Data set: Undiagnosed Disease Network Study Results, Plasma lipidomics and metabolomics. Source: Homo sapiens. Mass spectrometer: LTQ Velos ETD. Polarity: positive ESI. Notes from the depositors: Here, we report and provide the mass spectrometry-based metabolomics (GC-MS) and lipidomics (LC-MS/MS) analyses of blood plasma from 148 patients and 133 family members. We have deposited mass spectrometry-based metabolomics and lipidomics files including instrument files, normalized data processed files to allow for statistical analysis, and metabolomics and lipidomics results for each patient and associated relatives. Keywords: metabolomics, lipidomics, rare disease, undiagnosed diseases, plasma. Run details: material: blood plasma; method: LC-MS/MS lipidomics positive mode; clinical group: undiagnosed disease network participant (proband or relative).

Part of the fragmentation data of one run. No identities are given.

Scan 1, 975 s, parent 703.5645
# Peak m/z,abundance
183.9863,999
184.9536,270
185.9763,91
684.4841,87
685.4960,107

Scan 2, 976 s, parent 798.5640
# Peak m/z,abundance
184.0209,999
444.2001,41
503.2341,53
512.2910,30
613.4971,122
650.4883,36
680.5078,49
740.4883,52

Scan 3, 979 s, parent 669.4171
# Peak m/z,abundance
235.0611,33
253.0919,34
267.1725,48
275.1405,95
279.1907,44
455.1765,36
537.3007,33
544.5366,125
545.4987,267
609.3906,52
611.3373,999
612.3235,53
651.3671,100
652.4614,46

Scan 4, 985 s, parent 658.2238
# Peak m/z,abundance
163.0605,73
237.0796,999
238.0802,307
239.0761,449
311.0981,53
313.0957,45

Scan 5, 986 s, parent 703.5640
# Peak m/z,abundance
183.9888,999
185.0069,311
186.0032,135
685.5518,152

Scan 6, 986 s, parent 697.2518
# Peak m/z,abundance
272.3358,56
514.5101,71
516.4936,610
517.5094,758
534.3959,281
535.5374,127
585.4170,58
612.1238,56
638.3985,999
641.4269,59
665.5671,83
678.8741,105
679.5493,281
680.3859,143

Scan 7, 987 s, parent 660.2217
# Peak m/z,abundance
163.0606,88
165.0569,34
237.0795,904
238.0801,530
239.0760,999
240.0769,234
241.0725,137
313.0956,62

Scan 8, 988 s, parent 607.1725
# Peak m/z,abundance
149.0448,203
163.0604,999
181.0711,168
207.0319,69
221.0844,100
225.0428,196
237.0793,601
241.0372,45
281.0511,305
299.0614,208
311.0978,240
341.0176,65
359.0286,44
385.1167,47

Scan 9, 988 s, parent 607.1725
# Peak m/z,abundance
132.9348,76
148.9554,53
162.9573,806
180.9875,52
206.9881,46
237.0074,999
280.9697,66
311.0187,872
355.0580,44
385.0392,817
429.0920,37

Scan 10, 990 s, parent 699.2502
# Peak m/z,abundance
207.0575,166
225.1494,345
443.4618,366
499.4441,187
511.2610,374
569.3861,255
611.7358,431
612.4804,331
623.5323,244
639.3691,999
672.0305,334
680.7687,182
681.7158,370
682.6119,172

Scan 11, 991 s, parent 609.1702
# Peak m/z,abundance
149.0447,224
163.0603,999
164.0595,130
165.0567,203
181.0710,181
225.0428,133
237.0794,427
238.0794,142
239.0752,195
281.0508,212
283.0479,145
299.0621,143
311.0975,133
313.0948,110

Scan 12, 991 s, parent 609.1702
# Peak m/z,abundance
133.0331,97
163.0420,999
164.0203,266
165.0156,319
237.1002,816
238.0733,239
239.1354,487
281.1591,116
311.1642,658
312.1409,288
313.1124,578
385.1395,508
386.1574,320
387.1202,759

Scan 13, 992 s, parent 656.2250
# Peak m/z,abundance
236.9757,208
311.0267,34
606.4500,107
607.0807,999

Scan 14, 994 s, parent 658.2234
# Peak m/z,abundance
163.0605,62
237.0794,999
238.0799,279
239.0759,413
311.0975,49
313.0959,40

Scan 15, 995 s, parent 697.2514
# Peak m/z,abundance
237.0993,59
311.1996,130
371.2357,123
516.4534,260
517.3732,174
518.6537,74
534.5331,112
535.5262,63
638.3911,999
639.4208,121
666.4731,71
678.6810,90
679.6010,155
680.4673,177

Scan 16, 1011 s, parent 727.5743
# Peak m/z,abundance
184.0087,999
709.5266,151

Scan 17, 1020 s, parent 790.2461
# Peak m/z,abundance
149.0447,149
184.0731,999
223.0638,107
225.0424,90
237.0793,559
266.9989,143
281.0510,316
285.0095,246
299.0616,200
341.0172,366
355.0697,771
359.0287,244
415.0369,67
429.0877,97

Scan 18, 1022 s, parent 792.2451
# Peak m/z,abundance
183.9978,999
280.9923,171
283.0382,89
373.1534,94
429.0822,159
430.1829,104
431.1221,158
447.0974,102
502.9978,177
504.0671,205
505.0413,457
742.3365,213
743.1049,628
757.0776,325

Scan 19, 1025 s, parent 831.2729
# Peak m/z,abundance
184.1516,587
184.8715,102
250.2916,168
251.2799,95
265.1402,71
267.1245,75
488.8755,196
489.5930,149
507.5024,113
563.0808,82
712.5820,83
772.5441,999
773.5486,456
815.5962,209

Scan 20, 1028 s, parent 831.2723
# Peak m/z,abundance
184.0162,478
250.2538,131
251.2905,37
488.3837,128
489.4877,43
506.4594,152
507.5038,84
646.5520,51
647.4467,146
648.4830,40
711.4947,112
770.4656,193
771.4683,999
772.5092,628

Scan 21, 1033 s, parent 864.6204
# Peak m/z,abundance
554.7673,51
584.3454,34
603.6323,47
604.5244,355
643.4825,171
679.5230,132
722.8660,50
724.9827,38
779.5048,412
805.1664,50
806.5234,999
808.4552,112
846.6006,70
864.6219,44

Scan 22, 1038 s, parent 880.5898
# Peak m/z,abundance
478.3291,481
502.3555,539
526.4139,281
576.1027,203
600.2452,800
624.3130,200
625.2783,567
802.5891,303
820.4419,999
821.4617,427
828.5622,179
844.5402,394
862.4253,198
880.5817,555

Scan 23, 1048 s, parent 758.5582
# Peak m/z,abundance
184.0338,999
185.0225,243
186.0351,85

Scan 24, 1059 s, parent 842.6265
# Peak m/z,abundance
464.3848,70
502.2504,142
600.1514,98
659.4290,88
660.4270,68
783.4681,168
784.5621,163
793.5916,44
796.5981,47
804.4692,999
805.4826,292
806.5548,84
813.3596,54
824.5243,121

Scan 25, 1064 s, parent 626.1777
# Peak m/z,abundance
149.0448,62
163.0604,71
221.0843,171
237.0794,239
239.0951,45
266.9989,43
281.0511,141
285.0096,75
299.0616,95
355.0699,999
371.0649,64
400.9843,97
415.0368,78
489.0558,39

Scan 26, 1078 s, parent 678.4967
# Peak m/z,abundance
95.0853,44
109.1011,38
135.1167,32
184.0735,102
209.1903,43
210.1936,30
535.4720,95
536.4746,131
537.4783,999

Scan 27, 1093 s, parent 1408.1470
# Peak m/z,abundance
685.5410,32
686.5519,40
702.9967,65
703.7013,999
704.5352,950
705.4622,219
717.5479,34
718.5215,42
886.6068,552
887.5623,756
888.5144,188

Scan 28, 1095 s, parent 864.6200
# Peak m/z,abundance
520.4990,47
521.5317,133
522.5379,180
540.4663,54
703.6231,51
806.6586,999
846.5798,702

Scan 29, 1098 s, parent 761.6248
# Peak m/z,abundance
184.1084,945
463.3604,147
478.2834,133
520.3881,118
526.2241,133
620.7280,186
621.6451,199
633.9752,442
702.6424,568
703.5222,446
732.7196,669
743.0729,222
743.7004,999
744.8093,164

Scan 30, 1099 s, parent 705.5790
# Peak m/z,abundance
124.9997,36
184.0732,999
185.0768,270
186.0776,112

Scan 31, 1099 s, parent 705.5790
# Peak m/z,abundance
184.0557,999
185.0360,314
186.0945,93
686.5692,50
687.5875,129

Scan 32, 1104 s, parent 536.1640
# Peak m/z,abundance
147.0657,154
149.0449,519
167.0555,58
221.0845,141
223.0638,98
225.0430,42
239.0951,40
281.0513,999
299.0618,656
326.9661,152
341.0178,157
344.9767,185
359.0289,99
415.0371,455

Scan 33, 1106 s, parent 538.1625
# Peak m/z,abundance
147.0655,266
149.0447,804
151.0415,214
281.0510,888
282.0514,418
283.0482,999
299.0613,534
300.0621,262
301.0587,672
328.9632,185
343.0153,210
346.9738,224
361.0259,143
417.0346,751

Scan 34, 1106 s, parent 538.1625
# Peak m/z,abundance
281.0030,94
282.0746,54
282.9852,113
298.9391,33
504.9830,456
521.0213,999

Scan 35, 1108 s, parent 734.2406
# Peak m/z,abundance
184.0731,999
185.0767,163
237.0793,132
238.0798,63
239.0758,122

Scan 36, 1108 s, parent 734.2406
# Peak m/z,abundance
183.9961,533
184.9894,102
186.0219,30
237.0877,45
238.0527,31
239.0107,45
683.3716,31
684.3790,142
685.0935,999

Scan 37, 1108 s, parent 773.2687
# Peak m/z,abundance
184.0378,999
185.0982,192
186.1223,70
385.2551,85
388.2935,64
389.2363,87
620.8618,67
630.1253,68
657.9019,71
713.5586,363
714.6264,65
754.8478,95
755.6275,99
756.5587,67

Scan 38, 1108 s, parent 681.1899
# Peak m/z,abundance
149.0448,88
163.0605,269
181.0712,46
221.0843,81
225.0430,49
237.0794,999
281.0512,108
299.0616,70
311.0984,56
355.0701,63

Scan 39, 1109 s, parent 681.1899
# Peak m/z,abundance
162.9977,134
207.0000,64
237.0084,999
311.0716,132
385.0811,106
459.1595,121

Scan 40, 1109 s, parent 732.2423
# Peak m/z,abundance
184.0731,999
237.0792,538
238.0798,135
239.0757,167

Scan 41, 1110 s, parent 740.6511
# Peak m/z,abundance
183.9422,999
184.9546,244
185.9600,107
710.6744,104
722.5679,134

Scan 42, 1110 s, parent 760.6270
# Peak m/z,abundance
146.9818,110
184.0732,75
577.5623,999
701.5555,519
760.6294,50

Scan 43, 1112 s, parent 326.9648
# Peak m/z,abundance
123.1181,207
177.0488,236
195.0147,205
197.0483,394
204.2487,232
238.8734,233
247.1780,225
251.0520,445
263.1376,202
267.1161,216
281.3532,384
292.1554,224
308.2831,569
309.2623,999

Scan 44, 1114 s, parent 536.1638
# Peak m/z,abundance
147.0656,148
149.0448,473
167.0553,63
221.0843,138
223.0636,108
225.0428,36
239.0944,43
281.0510,999
299.0615,664
326.9657,127
341.0175,153
344.9762,150
359.0285,106
415.0367,520

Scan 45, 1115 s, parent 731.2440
# Peak m/z,abundance
183.9807,999
184.9702,202
236.9821,72
238.0603,38
681.4624,95
682.0843,625
712.5463,127
713.5750,52

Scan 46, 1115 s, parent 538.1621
# Peak m/z,abundance
147.0654,274
149.0448,851
151.0416,238
281.0511,909
282.0515,343
283.0482,999
299.0617,496
300.0620,267
301.0587,680
328.9632,200
343.0152,231
346.9736,284
416.0380,165
417.0348,837

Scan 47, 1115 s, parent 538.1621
# Peak m/z,abundance
280.9764,86
282.0125,48
282.9754,102
298.8991,31
504.1859,33
505.0232,425
520.9672,999

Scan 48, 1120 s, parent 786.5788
# Peak m/z,abundance
124.9997,53
184.0732,999
185.0769,403
186.0776,398
187.0811,73

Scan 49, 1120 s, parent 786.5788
# Peak m/z,abundance
184.0300,999
185.0628,440
186.0171,370
187.0000,101
645.4787,169
743.4210,169

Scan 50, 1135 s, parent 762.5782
# Peak m/z,abundance
124.9997,44
184.0732,999
185.0768,437
186.0776,456
187.0813,104

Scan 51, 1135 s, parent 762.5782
# Peak m/z,abundance
183.9572,999
184.9659,501
185.9596,569
186.9438,130

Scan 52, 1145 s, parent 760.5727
# Peak m/z,abundance
184.0440,999
185.0240,316
186.0286,108

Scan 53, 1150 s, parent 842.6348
# Peak m/z,abundance
184.0917,35
657.5860,75
659.4078,142
783.3506,875
784.5332,999

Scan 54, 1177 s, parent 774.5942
# Peak m/z,abundance
184.0128,999
185.0394,271
186.0093,79
385.2780,30
390.2225,107
649.4958,48
650.5273,127
715.5463,78

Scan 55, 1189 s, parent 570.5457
# Peak m/z,abundance
121.0324,62
135.0792,78
136.9877,52
149.0474,45
207.2066,64
225.1310,415
254.2115,214
271.2234,62
272.2270,999
273.2062,61
328.2675,130
371.1681,70
496.4957,147
553.4254,164

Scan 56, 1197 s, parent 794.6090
# Peak m/z,abundance
184.0156,756
611.5054,213
735.4456,999

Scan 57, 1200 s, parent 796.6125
# Peak m/z,abundance
184.0232,999
185.0007,167
612.4850,54
735.6537,35
736.4996,297
737.4823,84

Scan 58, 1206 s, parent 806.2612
# Peak m/z,abundance
163.0605,32
184.0732,66
237.0794,999
238.0800,277
239.0759,267
311.0980,59

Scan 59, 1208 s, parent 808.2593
# Peak m/z,abundance
163.0602,33
184.0732,396
223.0640,30
237.0794,999
238.0800,470
239.0759,661
240.0772,137
241.0709,51
311.0973,40
312.0993,35
313.0958,48

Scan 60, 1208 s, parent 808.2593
# Peak m/z,abundance
236.9506,102
238.0159,50
239.0042,92
748.2883,78
757.1154,31
758.3737,153
759.1088,999

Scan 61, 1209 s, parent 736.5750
# Peak m/z,abundance
124.9998,31
184.0733,999
185.0768,250
186.0776,105

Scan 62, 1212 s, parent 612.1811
# Peak m/z,abundance
149.0448,221
221.0843,372
222.0848,117
223.0805,136
281.0511,177
283.0485,144
285.0096,189
287.0067,134
299.0614,125
355.0699,657
356.0704,461
357.0676,999
402.9821,183
417.0348,134

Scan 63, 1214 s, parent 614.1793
# Peak m/z,abundance
149.0448,206
221.0845,228
222.0847,125
223.0810,256
283.0487,209
287.0069,209
301.0592,132
355.0704,205
356.0705,248
357.0677,999
358.0680,465
359.0653,596
402.9826,131
404.9808,128

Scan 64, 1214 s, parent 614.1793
# Peak m/z,abundance
223.0064,32
282.9687,49
355.0033,194
356.0105,326
357.0041,999
358.0086,491
358.9907,664
373.0768,61
375.0487,43
580.9106,142
597.1438,56

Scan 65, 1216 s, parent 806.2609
# Peak m/z,abundance
184.0732,159
223.0635,36
237.0793,999
238.0800,253
239.0758,268
311.0978,48

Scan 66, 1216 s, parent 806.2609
# Peak m/z,abundance
236.9694,159
238.0513,55
239.0558,53
535.1710,34
747.4594,77
756.2242,162
757.0952,999

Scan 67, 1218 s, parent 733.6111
# Peak m/z,abundance
184.0252,999
185.0492,305
186.0017,77
715.6516,175

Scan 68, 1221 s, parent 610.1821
# Peak m/z,abundance
147.0656,45
149.0447,149
221.0842,306
239.0949,91
266.9987,111
281.0510,193
285.0095,193
299.0614,138
326.9654,31
344.9767,34
355.0696,999
400.9841,145
415.0366,112
418.9943,46

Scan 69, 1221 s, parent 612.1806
# Peak m/z,abundance
149.0448,198
221.0843,347
223.0803,134
281.0515,191
283.0483,158
285.0093,174
287.0065,124
299.0618,128
301.0591,109
355.0699,631
356.0702,379
357.0673,999
402.9821,169
417.0346,132

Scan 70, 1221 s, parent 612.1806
# Peak m/z,abundance
221.1043,37
223.1671,31
281.0504,37
283.0792,48
355.0704,576
356.1006,371
357.0670,999
373.2113,43
579.1348,53

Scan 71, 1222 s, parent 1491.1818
# Peak m/z,abundance
731.5493,561
760.5361,901
774.5829,91
943.5946,999

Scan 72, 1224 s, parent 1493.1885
# Peak m/z,abundance
714.5160,39
731.5516,299
732.5443,538
733.5314,287
760.5316,515
761.5180,927
762.5498,518
774.4910,50
775.5901,91
776.5536,54
943.5771,425
944.5596,999
945.5797,706

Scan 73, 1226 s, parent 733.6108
# Peak m/z,abundance
184.0731,999
185.0768,246
186.0776,116

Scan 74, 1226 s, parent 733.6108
# Peak m/z,abundance
184.0226,999
185.0064,285
186.0748,109
715.5888,193

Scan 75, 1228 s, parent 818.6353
# Peak m/z,abundance
184.0273,119
552.3871,41
759.8390,100
760.5681,999

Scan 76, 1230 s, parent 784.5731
# Peak m/z,abundance
146.9818,877
147.9852,60
184.0732,999
185.0771,41
577.5184,67
578.5225,292
579.5262,199
599.5010,120
600.5041,625
601.5073,473
723.4927,31
724.4971,378
725.5004,383
784.5749,255

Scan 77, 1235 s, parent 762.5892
# Peak m/z,abundance
124.9999,34
184.0732,999
185.0768,245
186.0776,102

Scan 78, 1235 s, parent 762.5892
# Peak m/z,abundance
183.9874,999
184.9973,257
186.1112,108
378.1712,101
385.2291,40

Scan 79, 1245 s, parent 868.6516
# Peak m/z,abundance
502.3188,31
808.5948,82
809.4753,228
810.6240,999

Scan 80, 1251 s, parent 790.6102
# Peak m/z,abundance
124.9999,37
184.0734,999
185.0770,401
186.0778,398
187.0815,79

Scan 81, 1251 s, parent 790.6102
# Peak m/z,abundance
184.0246,999
185.0089,403
185.9875,349
187.0949,65

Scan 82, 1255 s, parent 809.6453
# Peak m/z,abundance
184.0160,186
625.5270,30
626.4907,162
627.4603,73
749.6102,111
750.5060,999
751.4501,383

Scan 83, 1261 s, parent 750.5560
# Peak m/z,abundance
146.9816,999
147.9852,59
162.9564,52
184.0734,535
185.0774,148
361.2719,77
364.2620,56
387.2880,329
511.5759,50
551.3411,52
603.5310,59
604.5392,285
625.5160,134
626.5205,479

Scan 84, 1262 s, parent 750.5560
# Peak m/z,abundance
184.1459,74
361.3129,38
364.2384,209
387.2747,82
390.3151,168
392.3126,90
603.5917,35
604.6829,46
625.5268,828
626.5052,999
663.4562,135
732.6284,70
750.5460,123

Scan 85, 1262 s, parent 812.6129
# Peak m/z,abundance
184.0127,999
184.9648,69
752.4878,137

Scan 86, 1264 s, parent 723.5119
# Peak m/z,abundance
184.0740,116
576.4634,76
582.7289,84
598.6195,130
599.4970,999
608.4410,134
625.4509,258
662.7966,71
663.4484,478
664.4118,841
679.4625,120
687.5630,82
705.5927,375
706.3972,164

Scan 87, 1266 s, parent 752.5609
# Peak m/z,abundance
363.2398,69
364.1909,145
389.2267,71
390.1971,197
611.4639,999
734.4849,51

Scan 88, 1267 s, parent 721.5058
# Peak m/z,abundance
184.0732,999
185.0771,251
186.0778,151
495.2457,39

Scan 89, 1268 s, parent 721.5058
# Peak m/z,abundance
184.0090,999
185.1253,174
186.0677,245
280.3058,50
479.4788,71
575.4039,81
596.5200,44
597.4304,82
703.7179,98

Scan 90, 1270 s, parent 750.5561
# Peak m/z,abundance
184.0408,708
184.9973,200
361.2312,234
364.2073,349
387.2829,120
390.2072,775
392.2882,108
603.4903,187
609.5991,132
625.6120,129
626.4424,999
663.4787,153
707.4706,403
732.4759,182

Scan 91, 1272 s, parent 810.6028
# Peak m/z,abundance
184.0072,999
185.0208,37
626.5421,77
627.4454,42
749.6282,50
750.4770,472
751.4646,179
791.6544,39
792.5776,61
